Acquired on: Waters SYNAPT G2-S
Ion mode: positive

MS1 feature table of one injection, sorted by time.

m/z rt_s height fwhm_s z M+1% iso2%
229.141 18 3.1e2 28 - - -
246.862 22 1.6e2 16 - - -
124.088 46 3.9e3 22 - - -
552.189 46 3.1e3 12 - - -
258.980 46 2.9e3 17 - - -
213.088 46 2.5e3 32 - - -
155.082 46 2.3e3 24 - - -
330.059 46 2.1e3 12 - - -
114.092 46 2.0e3 12 - - -
129.067 46 1.8e3 17 - - -
123.056 46 1.7e3 32 - - -
156.102 46 1.6e3 24 - - -
189.074 46 1.6e3 17 - - -
332.095 46 1.4e3 20 - - -
157.062 46 1.4e3 17 - - -
241.031 46 1.2e3 20 - - -
204.087 51 3.1e3 13 - - -
226.069 51 2.9e3 17 - - -
269.074 51 2.7e3 17 - - -
205.068 51 2.6e3 24 - - -
142.939 51 2.4e3 29 - - -
127.051 51 1.2e3 20 - - -
176.042 51 1.1e3 24 - - -
162.022 51 7.5e2 25 - - -
124.076 54 3.4e3 17 - - -
415.964 54 3.3e3 20 - - -
112.051 54 3.2e3 32 - - -
137.061 54 2.6e3 12 - - -
221.065 54 2.5e3 32 - - -
152.010 54 2.5e3 17 - - -
112.040 54 2.3e3 12 - - -
353.085 54 2.3e3 20 - - -
154.061 54 2.1e3 24 - - -
230.139 54 1.8e3 24 - - -
158.093 54 1.5e3 20 - - -
186.021 54 1.4e3 37 - - -
261.989 54 1.3e3 29 - - -
223.938 54 1.1e3 15 - - -
124.051 59 3.7e3 15 - - -
222.075 59 2.7e3 15 - - -
